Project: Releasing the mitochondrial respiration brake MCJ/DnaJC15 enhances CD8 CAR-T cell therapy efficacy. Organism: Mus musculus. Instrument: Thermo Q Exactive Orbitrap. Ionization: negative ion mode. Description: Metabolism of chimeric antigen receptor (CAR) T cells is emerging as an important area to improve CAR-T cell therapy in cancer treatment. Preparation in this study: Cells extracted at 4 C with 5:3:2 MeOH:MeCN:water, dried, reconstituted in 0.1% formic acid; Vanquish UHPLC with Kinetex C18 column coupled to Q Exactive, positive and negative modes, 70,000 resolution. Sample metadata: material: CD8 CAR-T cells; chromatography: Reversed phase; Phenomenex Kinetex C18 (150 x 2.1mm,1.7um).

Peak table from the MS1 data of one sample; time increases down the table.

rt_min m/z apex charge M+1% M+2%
2.83 394.332 2.1e5 - - -
2.83 365.280 8.9e4 - - -
2.83 93.824 7.3e4 - - -
2.83 687.578 7.0e4 - - -
2.83 313.079 6.9e4 - - -
2.83 227.015 6.7e4 - - -
2.83 215.129 6.6e4 - - -
2.83 239.129 6.4e4 - - -
2.83 417.322 6.0e4 - - -
2.83 135.043 5.8e4 - - -
2.83 134.897 5.7e4 - - -
2.83 788.537 5.7e4 - - -
2.83 389.347 5.6e4 - - -
2.83 212.979 5.4e4 - - -
2.83 248.582 2.3e5 - - -
2.83 78.986 5.9e4 - - -
2.83 94.925 5.5e4 - - -
2.83 143.108 5.4e4 - - -
2.84 398.258 6.5e4 - - -
2.84 280.236 1.0e5 - - -
2.84 153.869 9.5e4 - - -
2.84 181.051 6.9e4 - - -
2.84 417.304 6.0e4 - - -
2.84 111.045 5.3e4 - - -
2.84 199.061 5.1e4 - - -
2.85 538.377 8.3e4 - - -
2.85 393.313 7.7e4 - - -
2.85 112.955 6.9e4 - - -
2.85 821.517 6.9e4 - - -
2.85 802.560 5.9e4 - - -
2.85 207.106 1.1e5 - - -
2.85 134.897 7.9e4 - - -
2.85 237.099 7.5e4 - - -
2.85 79.957 6.9e4 - - -
2.85 141.019 6.8e4 - - -
2.85 163.040 5.2e4 - - -
2.85 140.986 5.1e4 - - -
2.86 313.238 5.4e4 - - -
2.86 609.528 1.8e5 1 35 -
2.86 442.266 6.7e4 - - -
2.86 441.304 6.3e4 - - -
2.87 279.233 5.5e5 - - -
2.87 82.954 3.8e5 - - -
2.87 365.246 2.5e5 1 25 51
2.87 135.945 2.2e5 - - -
2.87 83.025 1.8e5 - - -
2.87 389.273 1.1e5 - - -
2.87 411.348 8.7e4 - - -
2.87 248.973 7.9e4 - - -
2.87 785.670 7.8e4 - - -
2.87 213.015 7.6e4 - - -
2.87 726.544 6.9e4 - - -
2.87 724.529 6.9e4 - - -
2.87 165.041 6.7e4 - - -
2.87 82.041 6.5e4 - - -
2.87 124.007 6.2e4 - - -
2.87 655.457 6.1e4 - - -
2.87 240.081 6.0e4 - - -
2.87 110.036 5.6e4 - - -
2.87 91.317 5.5e4 - - -
2.87 215.051 5.1e4 - - -
2.87 395.293 1.3e5 - - -
2.87 365.280 9.4e4 - - -
2.87 729.626 6.4e4 - - -
2.87 652.383 5.9e4 - - -
2.87 213.077 5.8e4 - - -
2.87 199.170 5.4e4 - - -
2.87 618.485 6.2e4 - - -
2.87 757.657 5.6e4 - - -
2.88 369.268 9.9e4 - - -
2.88 779.507 7.7e4 - - -
2.88 155.035 7.1e4 - - -
2.88 141.019 6.9e4 - - -
2.88 239.092 5.4e4 - - -
2.88 199.134 5.3e4 - - -
2.88 375.277 1.8e5 - - -
2.88 207.106 1.1e5 - - -
2.88 378.302 7.8e4 - - -
2.88 134.897 7.1e4 - - -
2.88 395.336 5.9e4 - - -
2.88 786.673 5.8e4 - - -
2.89 267.144 6.7e4 - - -
2.89 93.824 6.1e4 - - -
2.89 469.283 5.4e4 - - -
2.89 159.103 6.6e4 - - -
2.89 512.290 5.8e4 - - -
2.89 874.490 5.4e4 - - -
2.89 147.066 5.1e4 - - -
2.90 256.846 6.4e4 - - -
2.90 167.035 5.7e4 - - -
2.91 419.319 5.6e4 - - -
2.91 461.349 5.6e4 - - -
2.91 389.295 3.5e5 - - -
2.91 97.328 1.7e5 - - -
2.91 381.260 7.0e4 - - -
2.91 162.914 6.2e4 - - -
2.91 273.075 5.5e4 - - -
2.92 433.333 8.4e4 - - -
2.92 638.368 7.4e4 - - -
2.92 183.066 5.3e4 - - -
2.92 169.051 6.6e4 - - -
2.92 352.206 6.9e4 - - -
2.92 139.040 6.0e4 - - -
2.93 117.933 7.7e4 - - -
2.93 333.265 5.7e4 - - -
2.93 239.067 5.6e4 - - -
2.93 309.220 5.5e4 - - -
2.93 367.246 5.1e4 - - -
2.93 778.503 1.1e5 - - -
2.93 369.268 1.0e5 - - -
2.93 240.077 7.6e4 - - -
2.93 794.498 6.3e4 - - -
2.93 197.046 5.2e4 - - -
2.94 299.259 2.0e5 - - -
2.94 487.268 1.9e5 - - -
2.94 715.610 1.6e5 1 43 -
2.94 306.201 1.5e5 - - -
2.94 323.220 1.3e5 - - -
2.94 337.205 8.2e4 - - -
2.94 389.340 7.4e4 - - -
2.94 618.484 5.3e4 - - -
2.94 167.071 5.2e4 - - -
2.94 236.096 1.7e5 - - -
2.94 145.087 7.2e4 - - -
2.94 729.625 5.3e4 - - -
2.95 207.106 2.0e5 - - -
2.95 103.004 9.6e4 - - -
2.95 547.422 9.0e4 - - -
2.95 595.370 7.1e4 - - -
2.95 155.071 5.2e4 - - -
2.95 80.917 4.8e5 - - -
2.95 563.248 6.6e4 - - -
2.95 217.072 6.5e4 - - -
2.95 335.236 6.4e4 - - -
2.96 227.093 5.8e4 - - -
2.96 321.211 5.3e4 - - -
2.96 454.274 5.7e4 - - -
2.96 126.965 5.9e5 - - -
2.96 207.106 1.3e5 - - -
2.96 79.957 7.6e4 - - -
2.96 700.529 5.8e4 - - -
2.96 539.326 5.5e4 - - -
2.97 180.034 3.2e5 - - -
2.97 83.025 2.9e5 - - -
2.97 105.960 1.1e5 - - -
2.97 742.539 8.6e4 - - -
2.97 446.242 8.1e4 - - -
2.97 95.976 6.7e4 - - -
2.97 327.164 6.1e4 - - -
2.97 572.328 5.9e4 - - -
2.97 87.020 5.7e4 - - -
2.97 488.271 5.5e4 - - -
2.97 629.368 5.3e4 - - -
2.97 112.986 6.1e5 - - -
2.97 138.020 1.1e5 - - -
2.97 381.338 1.1e5 - - -
2.97 431.320 6.1e4 - - -
2.97 561.438 6.1e4 - - -
2.97 590.338 5.4e4 - - -
2.98 375.310 1.0e5 - - -
2.98 134.865 5.8e4 - - -
2.98 257.176 5.7e4 - - -
2.98 161.100 5.7e4 - - -
2.98 268.236 9.0e4 - - -
2.98 321.174 6.6e4 - - -
2.98 222.121 6.4e4 - - -
2.98 187.134 6.3e4 - - -
2.98 273.098 5.7e4 - - -
2.98 802.560 5.2e4 - - -
2.99 411.234 5.7e4 - - -
2.99 209.118 8.8e4 - - -
2.99 137.036 6.0e4 - - -
2.99 379.244 6.0e4 - - -
2.99 282.244 5.7e4 - - -
2.99 82.041 5.2e4 - - -
2.99 78.986 5.1e4 - - -
3.00 267.233 3.6e5 - - -
3.00 365.280 8.9e4 - - -
3.00 442.266 5.3e4 - - -
3.00 99.926 2.4e5 - - -
3.00 369.269 1.2e5 - - -
3.00 371.138 9.7e4 - - -
3.00 547.422 7.9e4 - - -
3.00 766.539 6.4e4 - - -
3.00 217.108 5.6e4 - - -
3.00 779.507 5.5e4 - - -
3.01 597.529 2.6e5 1 35 -
3.01 375.277 1.1e5 - - -
3.01 141.019 8.0e4 - - -
3.01 393.312 7.3e4 - - -
3.01 257.139 6.1e4 - - -
3.01 339.327 5.9e4 - - -
3.01 229.108 5.4e4 - - -
3.01 207.106 1.3e5 - - -
3.01 342.173 1.2e5 - - -
3.01 748.528 6.5e4 - - -
3.01 411.170 8.3e4 - - -
3.01 183.103 6.5e4 - - -
3.01 517.394 5.4e4 - - -
3.02 117.933 1.0e5 - - -
3.02 337.205 5.8e4 - - -
3.03 487.419 5.4e4 - - -
3.03 199.170 5.2e4 - - -
3.03 231.087 5.1e4 - - -
3.03 140.986 5.2e4 - - -
3.04 538.377 8.3e4 - - -
3.04 576.485 5.9e4 - - -
3.04 261.134 5.4e4 - - -
3.04 207.106 9.9e4 - - -
3.04 405.304 6.6e4 - - -
3.05 582.510 2.2e5 - - -
3.05 600.504 1.0e5 - - -
3.05 512.290 7.2e4 - - -
3.05 539.326 5.6e4 - - -
3.05 151.040 5.4e4 - - -
3.05 116.933 9.4e4 - - -
3.05 99.045 6.3e4 - - -
3.05 143.991 5.1e4 - - -
3.05 126.905 1.8e5 - - -
3.05 366.223 1.6e5 - - -
3.05 207.105 1.1e5 - - -
3.05 303.233 1.1e5 - - -
3.05 279.164 7.3e4 - - -
3.05 112.999 5.6e4 - - -
3.06 633.528 1.2e5 - - -
3.06 341.270 7.2e4 - - -
3.06 514.359 6.1e4 - - -
3.06 171.030 5.3e4 - - -
3.06 369.268 8.4e4 - - -
3.06 213.015 7.2e4 - - -
3.07 596.526 5.2e5 - - -
3.07 116.926 3.9e5 - - -
3.07 240.077 6.2e4 - - -
3.07 445.372 6.1e4 - - -
3.07 73.030 5.7e4 - - -
3.07 212.979 5.5e4 - - -
3.08 311.296 2.0e5 - - -
3.08 97.328 1.4e5 - - -
3.08 223.028 7.8e4 - - -
3.08 585.360 7.0e4 - - -
3.08 213.150 5.7e4 - - -
3.08 183.066 5.5e4 - - -
3.08 429.245 5.2e4 - - -
3.08 321.211 5.2e4 - - -
3.08 201.958 1.2e5 - - -
3.08 117.933 8.0e4 - - -
3.08 641.591 5.5e4 - - -
3.09 185.118 6.9e4 - - -
3.09 618.485 5.7e4 - - -
3.09 239.129 6.1e4 - - -
3.09 261.057 5.9e4 - - -
3.09 217.072 5.4e4 - - -
3.10 375.278 7.7e4 - - -
3.10 248.973 7.4e4 - - -
3.10 215.051 6.4e4 - - -
3.10 367.246 5.6e4 - - -
3.10 257.139 5.5e4 - - -
3.10 379.244 5.4e4 - - -
3.10 86.000 9.0e4 - - -
3.10 366.217 7.5e4 - - -
3.10 446.242 7.2e4 - - -
3.10 369.269 1.1e5 - - -
3.10 393.313 5.8e4 - - -
3.11 420.153 7.1e4 - - -
3.11 352.206 6.8e4 - - -
3.11 514.359 6.4e4 - - -
3.11 417.322 5.4e4 - - -
3.11 229.108 5.2e4 - - -
3.11 155.071 5.1e4 - - -
3.11 141.017 6.0e5 - - -
3.11 117.933 1.1e5 - - -
3.11 395.239 6.0e4 - - -
3.11 165.056 5.5e4 - - -
3.11 215.129 5.2e4 - - -
3.12 273.134 6.1e4 - - -
3.12 770.498 5.9e4 - - -
3.13 588.342 1.1e5 - - -
3.13 112.955 6.9e4 - - -
3.13 223.098 6.4e4 - - -
3.13 321.174 6.3e4 - - -
3.13 276.058 6.1e4 - - -
3.13 590.339 5.7e4 - - -
3.13 164.035 6.6e4 - - -
3.13 597.350 6.5e4 - - -
3.13 131.035 5.1e4 - - -
3.13 143.035 5.1e4 - - -
3.14 168.989 1.1e5 - - -
3.14 95.976 7.7e4 - - -
3.14 72.017 7.0e4 - - -
3.14 398.258 6.9e4 - - -
3.14 794.498 5.6e4 - - -
3.14 395.151 7.2e4 - - -
3.14 243.046 5.6e4 - - -
3.14 534.459 9.7e4 - - -
3.14 340.210 5.7e4 - - -
3.15 65.059 4.6e5 - - -
3.15 654.441 3.8e5 1 41 -
3.15 561.438 3.7e5 - - -
3.15 180.034 3.1e5 - - -
3.15 418.344 2.8e5 - - -
3.15 277.051 2.4e5 - - -
3.15 663.506 1.6e5 1 48 -
3.15 429.214 1.3e5 - - -
3.15 596.348 1.3e5 - - -
3.15 789.592 1.2e5 1 65 -
3.15 588.528 9.4e4 - - -
3.15 317.251 8.7e4 - - -
3.15 614.358 7.6e4 - - -
3.15 245.103 6.6e4 - - -
3.15 639.414 5.4e4 - - -
3.15 748.528 5.2e4 - - -
3.15 301.239 2.9e5 1 22 -
3.15 792.745 1.9e5 - - -
3.15 513.366 1.6e5 - - -
3.15 409.291 9.3e4 - - -
3.15 621.404 8.9e4 - - -
3.15 229.144 7.6e4 - - -
3.15 345.168 6.4e4 - - -
3.15 655.458 5.4e4 - - -
3.15 766.539 5.1e4 - - -
3.16 291.210 1.5e5 - - -
3.16 65.170 1.4e5 - - -
3.16 293.207 8.7e4 - - -
3.16 276.054 6.6e4 - - -
3.16 299.149 6.2e4 - - -
3.16 306.197 6.1e4 - - -
3.16 72.943 5.5e4 - - -
3.16 135.971 4.6e5 - - -
3.16 132.900 4.0e5 - - -
3.16 313.192 2.1e5 1 35 42
3.16 351.221 2.0e5 - - -
3.16 495.318 1.9e5 - - -
3.16 115.921 7.2e4 - - -
3.16 211.098 6.4e4 - - -
3.16 355.158 5.7e4 - - -
3.17 511.473 5.5e5 1 35 -
3.17 137.892 3.0e5 - - -
3.17 367.269 2.5e5 - - -
3.17 533.455 2.5e5 - - -
3.17 351.231 1.8e5 - - -
3.17 323.221 1.8e5 - - -
3.17 365.249 1.2e5 - - -
3.17 98.025 8.8e4 - - -
3.17 199.098 7.2e4 - - -
3.17 537.394 6.2e4 - - -
3.17 239.129 5.5e4 - - -
3.17 485.271 4.1e5 - - -
3.17 793.748 1.1e5 - - -
3.17 576.485 5.1e4 - - -
3.18 365.280 8.8e4 - - -
3.18 588.539 7.7e4 - - -
3.18 185.118 5.6e4 - - -
3.18 731.436 5.2e4 - - -
3.18 337.236 4.3e5 1 21 -
3.18 562.440 1.4e5 - - -
3.18 353.228 8.7e4 - - -
3.18 656.445 7.0e4 - - -
3.18 509.337 5.7e4 - - -
3.19 138.890 1.1e5 - - -
3.19 141.019 9.9e4 - - -
3.19 97.328 7.4e4 - - -
3.19 155.035 6.6e4 - - -
3.19 395.239 5.8e4 - - -
3.19 261.134 5.4e4 - - -
3.19 180.034 2.8e5 - - -
3.19 283.068 9.5e4 - - -
3.19 79.957 6.2e4 - - -
3.19 723.517 5.2e4 - - -
3.19 513.355 1.5e5 - - -
3.19 215.033 7.5e4 - - -
3.19 411.234 7.1e4 - - -
3.19 572.328 5.6e4 - - -
3.19 862.500 5.4e4 - - -
3.20 755.641 9.1e4 - - -
3.20 97.328 8.1e4 - - -
3.20 429.245 5.1e4 - - -
3.20 611.544 4.9e5 1 52 -
3.20 417.205 7.3e4 - - -
3.20 659.379 6.6e4 - - -
3.20 823.644 5.5e4 - - -
3.20 443.356 5.2e4 - - -
3.21 365.246 6.5e4 - - -
3.21 259.119 5.2e4 - - -
3.22 79.957 6.0e4 - - -
3.22 796.513 5.6e4 - - -
3.22 135.043 6.1e4 - - -
3.22 223.118 5.2e4 - - -
3.23 80.917 4.5e5 - - -
3.23 341.196 6.9e4 - - -
3.23 332.174 5.4e4 - - -
3.23 760.513 5.3e4 - - -
3.23 811.180 5.8e4 - - -
3.23 213.150 5.7e4 - - -
3.23 213.015 5.2e4 - - -
3.23 369.268 1.0e5 - - -
3.23 215.051 5.8e4 - - -
3.23 704.569 5.4e4 - - -
3.23 279.164 5.1e4 - - -
3.24 181.051 5.4e4 - - -
3.24 451.291 6.6e4 - - -
